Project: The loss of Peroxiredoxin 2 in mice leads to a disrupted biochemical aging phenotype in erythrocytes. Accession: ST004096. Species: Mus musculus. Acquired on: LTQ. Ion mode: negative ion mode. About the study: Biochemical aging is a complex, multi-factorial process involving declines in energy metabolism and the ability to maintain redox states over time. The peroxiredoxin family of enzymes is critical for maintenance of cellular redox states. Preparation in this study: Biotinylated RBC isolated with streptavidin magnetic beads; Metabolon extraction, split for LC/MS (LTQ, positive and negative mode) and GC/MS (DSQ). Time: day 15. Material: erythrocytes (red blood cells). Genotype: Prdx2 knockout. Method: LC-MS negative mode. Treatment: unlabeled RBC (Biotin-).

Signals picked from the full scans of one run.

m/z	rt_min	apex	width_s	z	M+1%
248.2	5.56	2.4e5	1	1	18
858.0	5.56	4.3e4	10	-	-
648.7	5.56	3.0e4	8	-	-
559.5	5.56	3.0e4	7	-	-
106.1	5.56	2.5e4	3	-	-
396.5	5.56	2.1e4	6	-	-
307.4	5.57	1.2e5	1	1	19
760.6	5.57	2.8e4	8	-	-
517.5	5.57	2.7e4	9	-	-
406.9	5.57	2.4e4	1	-	-
205.2	5.57	9.5e5	1	1	15
832.6	5.57	1.0e5	9	1	50
524.3	5.57	6.3e4	2	1	34
339.3	5.57	4.7e4	2	1	35
505.5	5.57	1.6e4	6	-	-
345.3	5.58	3.0e5	12	1	29
500.2	5.58	2.5e5	2	1	23
409.4	5.58	1.4e4	6	-	-
445.4	5.59	3.4e5	11	1	38
818.1	5.59	5.2e4	19	1	48
759.5	5.59	4.3e4	7	-	-
314.5	5.59	3.6e4	2	-	-
719.5	5.59	1.7e4	5	-	-
560.6	5.59	2.6e4	6	-	-
476.4	5.59	2.4e4	2	1	42
295.3	5.59	2.4e4	3	-	-
405.5	5.59	2.3e4	13	-	-
718.5	5.59	2.2e4	3	-	-
404.4	5.60	3.2e4	11	-	-
406.5	5.60	2.6e4	7	-	-
382.1	5.60	2.4e4	2	-	-
506.0	5.60	2.2e4	4	-	-
357.3	5.60	1.8e4	2	1	35
429.4	5.60	1.8e4	4	-	-
662.6	5.60	1.5e4	8	-	-
311.3	5.61	3.2e4	2	-	-
394.5	5.61	2.8e4	3	-	-
620.6	5.61	1.7e4	7	-	-
301.4	5.62	2.8e4	3	-	-
763.7	5.62	2.8e4	2	-	-
836.3	5.62	2.6e4	2	-	-
296.4	5.62	1.5e4	2	-	-
120.2	5.62	1.4e4	2	-	-
380.1	5.62	7.3e4	2	-	-
764.5	5.62	5.2e4	3	1	66
532.1	5.62	4.7e4	2	-	-
402.4	5.62	4.1e4	2	-	-
378.4	5.62	4.1e4	4	-	-
650.4	5.62	2.9e4	3	1	60
791.5	5.62	2.6e4	4	-	-
271.5	5.62	2.2e4	2	-	-
482.5	5.62	1.5e4	3	-	-
180.2	5.62	1.4e4	3	-	-
318.6	5.63	2.8e7	2	1	19
317.8	5.63	7.8e6	2	-	-
637.5	5.63	7.2e6	2	1	26
636.5	5.63	3.6e6	3	-	-
316.8	5.63	1.0e6	2	-	-
364.2	5.63	4.1e5	2	1	26
634.8	5.63	3.0e5	2	-	-
363.4	5.63	1.3e5	2	-	-
378.0	5.63	4.9e4	5	-	-
633.5	5.63	4.3e4	3	-	-
659.9	5.63	3.9e4	1	1	51
663.7	5.63	3.4e4	3	-	-
415.4	5.63	1.5e4	2	-	-
617.5	5.63	1.5e4	6	-	-
743.6	5.63	1.4e4	2	-	-
315.6	5.63	1.5e5	2	-	-
500.3	5.63	1.2e5	2	1	37
416.3	5.63	3.7e4	2	-	-
722.5	5.63	3.4e4	4	1	58
664.3	5.63	3.4e4	2	-	-
665.4	5.63	3.0e4	2	-	-
793.6	5.63	2.8e4	3	-	-
401.4	5.63	2.8e4	1	-	-
670.3	5.63	1.8e4	2	-	-
338.2	5.63	1.7e4	4	-	-
377.5	5.63	1.7e4	4	-	-
431.4	5.63	1.6e4	3	-	-
612.4	5.63	1.5e4	2	-	-
326.3	5.64	2.1e4	3	-	-
835.3	5.64	1.7e4	3	-	-
442.4	5.64	1.5e4	3	-	-
601.3	5.65	1.2e5	2	-	-
106.4	5.65	4.4e4	4	-	-
187.2	5.65	1.8e4	4	-	-
602.2	5.65	3.0e5	3	1	27
729.0	5.65	2.3e4	2	-	-
283.3	5.66	7.3e6	2	1	19
567.9	5.66	1.8e5	2	-	-
328.9	5.66	8.0e4	2	1	21
565.8	5.66	4.9e4	2	-	-
761.6	5.66	2.0e4	20	-	-
373.3	5.66	1.8e4	7	-	-
759.5	5.67	4.5e4	34	-	-
403.4	5.68	7.7e4	35	-	-
559.5	5.68	3.6e4	34	-	-
429.4	5.68	2.9e4	4	1	34
506.2	5.68	2.6e4	2	1	37
423.4	5.68	2.2e4	10	-	-
526.2	5.68	1.9e4	2	-	-
519.5	5.68	1.7e4	10	-	-
407.4	5.69	1.6e4	4	-	-
846.3	5.69	1.4e4	3	-	-
269.3	5.69	1.3e4	22	-	-
309.4	5.69	1.3e5	2	1	26
832.6	5.69	1.1e5	39	-	-
496.3	5.69	4.8e4	4	-	-
528.4	5.69	4.5e4	2	1	25
717.5	5.69	3.7e4	13	-	-
359.4	5.69	2.2e4	2	1	29
527.3	5.69	2.0e4	4	-	-
513.6	5.69	1.7e4	2	-	-
452.4	5.69	1.6e4	3	-	-
441.4	5.69	1.4e4	2	-	-
379.3	5.69	1.4e4	2	-	-
351.3	5.69	1.4e4	6	-	-
345.4	5.70	3.1e5	36	1	30
496.8	5.70	8.1e4	4	1	21
453.3	5.70	4.8e4	2	1	26
514.5	5.70	4.2e4	2	-	-
662.7	5.70	1.8e4	16	-	-
469.2	5.70	1.8e4	2	-	-
222.2	5.70	1.5e4	6	-	-
445.4	5.71	3.9e5	24	1	40
331.3	5.71	1.3e5	33	-	-
497.0	5.71	5.5e4	2	1	31
404.4	5.71	2.7e4	33	-	-
187.2	5.71	1.4e4	46	-	-
448.5	5.71	1.9e4	16	-	-
620.6	5.71	1.5e4	33	-	-
844.2	5.71	1.4e4	6	-	-
760.6	5.72	3.3e4	10	-	-
219.2	5.73	2.2e5	2	1	19
332.4	5.73	4.0e4	16	-	-
447.4	5.73	5.2e4	24	-	-
347.4	5.73	3.3e4	43	-	-
355.2	5.73	2.9e4	2	-	-
507.4	5.73	1.6e4	5	-	-
604.0	5.74	5.1e4	2	1	39
334.6	5.74	4.1e4	2	-	-
478.3	5.74	4.1e4	2	1	33
417.4	5.74	1.8e4	10	-	-
617.9	5.75	6.1e4	2	1	41
333.4	5.75	2.5e4	15	-	-
528.3	5.75	6.6e4	2	1	44
831.0	5.75	2.7e4	5	-	-
834.6	5.76	3.4e4	6	-	-
293.3	5.76	2.3e4	2	1	31
339.4	5.76	1.8e4	4	-	-
817.6	5.76	1.5e4	5	-	-
593.4	5.76	1.4e4	2	-	-
860.3	5.76	1.4e4	3	-	-
594.0	5.77	1.0e5	2	1	35
580.0	5.77	5.6e4	2	1	33
452.3	5.77	1.7e4	2	-	-
236.3	5.77	1.4e4	7	-	-
831.6	5.77	1.1e5	39	-	-
245.3	5.77	4.0e4	2	1	20
297.3	5.77	3.1e4	3	1	27
520.5	5.77	1.5e4	7	-	-
443.3	5.78	3.0e4	3	1	33
506.5	5.78	2.9e4	21	-	-
406.5	5.78	2.6e4	34	-	-
843.7	5.78	1.5e4	3	-	-
330.7	5.79	2.8e4	5	-	-
329.4	5.79	1.4e4	3	-	-
873.5	5.80	7.1e4	39	-	-
299.4	5.80	1.3e4	4	-	-
876.6	5.80	1.4e4	20	-	-
833.4	5.81	5.9e4	2	-	-
617.9	5.81	4.1e4	2	1	46
604.1	5.81	2.7e4	2	1	29
507.3	5.81	1.6e4	6	-	-
627.4	5.81	1.4e4	9	1	60
478.3	5.81	6.9e4	2	1	28
710.8	5.81	3.0e4	2	1	40
859.2	5.82	1.6e4	5	-	-
574.5	5.83	1.8e4	4	1	53
887.1	5.83	1.8e4	26	-	-
835.9	5.84	2.0e4	3	-	-
594.0	5.84	5.6e4	2	1	39
580.1	5.84	3.4e4	2	1	30
172.4	5.85	2.2e4	38	-	-
649.7	5.85	1.9e4	31	-	-
793.6	5.86	2.3e4	2	-	-
459.4	5.87	2.0e4	5	-	-
350.6	5.87	9.0e4	2	1	27
106.0	5.87	2.6e4	6	-	-
436.4	5.88	1.7e4	2	1	42
507.5	5.88	1.6e4	5	-	-
859.1	5.88	1.5e4	27	-	-
807.4	5.88	3.5e4	4	-	-
411.7	5.89	1.4e4	4	-	-
808.0	5.90	1.1e5	17	-	-
792.5	5.90	2.2e4	12	-	-
175.1	5.90	2.1e4	34	-	-
570.0	5.91	3.1e4	3	1	30
556.1	5.91	1.8e4	3	1	48
